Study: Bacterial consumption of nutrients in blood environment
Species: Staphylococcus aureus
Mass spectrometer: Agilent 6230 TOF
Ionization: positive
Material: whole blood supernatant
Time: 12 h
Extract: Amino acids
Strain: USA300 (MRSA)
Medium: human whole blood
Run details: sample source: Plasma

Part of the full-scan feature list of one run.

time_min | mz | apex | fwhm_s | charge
1.19 | 673.310 | 1.6e4 | 6 | -
1.19 | 618.337 | 1.5e4 | 6 | -
1.19 | 624.339 | 1.5e4 | 52 | -
1.19 | 540.211 | 1.5e4 | 4 | -
1.19 | 541.244 | 1.4e4 | 7 | -
1.19 | 475.108 | 1.4e4 | 9 | -
1.19 | 712.388 | 1.3e4 | 6 | -
1.19 | 540.332 | 1.2e4 | 6 | -
1.21 | 339.209 | 3.0e4 | 13 | -
1.21 | 482.278 | 3.0e4 | 25 | -
1.21 | 179.161 | 2.6e4 | 35 | -
1.21 | 229.196 | 2.1e4 | 4 | -
1.21 | 157.125 | 2.0e4 | 8 | -
1.21 | 614.146 | 1.6e4 | 7 | -
1.21 | 164.138 | 1.5e4 | 20 | -
1.21 | 360.982 | 1.3e4 | 9 | -
1.21 | 418.048 | 1.2e4 | 7 | -
1.21 | 138.087 | 1.2e4 | 9 | -
1.22 | 208.103 | 3.6e4 | 4 | -
1.22 | 165.145 | 2.4e4 | 37 | -
1.22 | 217.109 | 2.1e4 | 23 | -
1.22 | 87.089 | 2.1e4 | 14 | -
1.22 | 305.167 | 1.8e4 | 65 | -
1.22 | 99.082 | 1.6e4 | 11 | -
1.22 | 237.001 | 1.5e4 | 13 | -
1.22 | 252.976 | 1.3e4 | 10 | -
1.24 | 144.983 | 3.4e4 | 8 | -
1.24 | 385.219 | 3.4e4 | 4 | -
1.24 | 166.094 | 2.9e4 | 6 | -
1.24 | 345.226 | 2.3e4 | 9 | -
1.24 | 305.086 | 1.6e4 | 11 | -
1.24 | 146.981 | 1.6e4 | 4 | -
1.24 | 227.171 | 1.5e4 | 12 | -
1.24 | 128.110 | 1.3e4 | 16 | -
1.24 | 701.380 | 1.1e4 | 7 | -
1.24 | 475.324 | 1.1e4 | 7 | -
1.26 | 664.332 | 3.7e4 | 5 | -
1.26 | 210.118 | 2.6e4 | 11 | -
1.26 | 234.085 | 2.3e4 | 8 | -
1.26 | 410.192 | 2.2e4 | 7 | -
1.26 | 193.098 | 1.9e4 | 9 | -
1.26 | 350.329 | 1.9e4 | 32 | -
1.26 | 726.461 | 1.6e4 | 10 | -
1.26 | 322.188 | 1.6e4 | 12 | -
1.26 | 354.133 | 1.4e4 | 11 | -
1.26 | 421.247 | 1.4e4 | 6 | -
1.26 | 660.313 | 1.3e4 | 21 | -
1.26 | 685.436 | 1.3e4 | 10 | -
1.26 | 104.100 | 1.3e4 | 11 | -
1.26 | 400.322 | 1.1e4 | 7 | -
1.26 | 743.474 | 1.1e4 | 6 | -
1.27 | 435.241 | 3.2e4 | 7 | -
1.27 | 149.082 | 2.9e4 | 12 | -
1.27 | 670.254 | 2.8e4 | 4 | -
1.27 | 473.329 | 2.4e4 | 4 | -
1.27 | 648.290 | 2.3e4 | 8 | -
1.27 | 199.132 | 1.9e4 | 4 | -
1.27 | 793.324 | 1.7e4 | 48 | -
1.27 | 297.076 | 1.6e4 | 12 | -
1.27 | 457.235 | 1.6e4 | 12 | -
1.27 | 526.433 | 1.5e4 | 7 | -
1.27 | 533.271 | 1.4e4 | 9 | -
1.27 | 235.142 | 1.2e4 | 25 | -
1.27 | 257.154 | 1.2e4 | 6 | -
1.27 | 90.087 | 1.2e4 | 11 | -
1.27 | 422.212 | 1.0e4 | 6 | -
1.29 | 592.268 | 4.2e4 | 7 | -
1.29 | 77.075 | 3.0e4 | 34 | -
1.29 | 611.319 | 2.9e4 | 7 | -
1.29 | 485.261 | 2.0e4 | 22 | -
1.29 | 718.352 | 1.6e4 | 38 | -
1.29 | 181.115 | 1.6e4 | 6 | -
1.29 | 91.075 | 1.5e4 | 31 | -
1.29 | 540.214 | 1.4e4 | 26 | -
1.29 | 115.039 | 1.3e4 | 7 | -
1.29 | 296.152 | 1.3e4 | 10 | -
1.29 | 541.237 | 1.3e4 | 33 | -
1.29 | 323.163 | 1.1e4 | 4 | -
1.31 | 589.337 | 3.2e4 | 7 | -
1.31 | 356.220 | 1.7e4 | 9 | -
1.31 | 448.264 | 1.5e4 | 8 | -
1.31 | 446.210 | 1.5e4 | 6 | -
1.31 | 207.165 | 1.3e4 | 12 | -
1.32 | 55.053 | 4.0e4 | 34 | -
1.32 | 345.142 | 3.9e4 | 7 | -
1.32 | 242.105 | 3.8e4 | 11 | -
1.32 | 350.093 | 3.7e4 | 9 | -
1.32 | 466.325 | 2.6e4 | 7 | -
1.32 | 316.139 | 2.4e4 | 4 | -
1.32 | 152.143 | 2.2e4 | 16 | -
1.32 | 277.124 | 2.0e4 | 5 | -
1.32 | 532.432 | 1.9e4 | 9 | -
1.32 | 792.342 | 1.8e4 | 6 | -
1.32 | 211.091 | 1.6e4 | 7 | -
1.32 | 175.168 | 1.4e4 | 16 | -
1.34 | 127.051 | 3.0e4 | 13 | -
1.34 | 553.376 | 2.9e4 | 14 | 1
1.34 | 499.209 | 1.8e4 | 7 | -
1.34 | 539.352 | 1.6e4 | 10 | -
1.34 | 443.230 | 1.1e4 | 6 | -
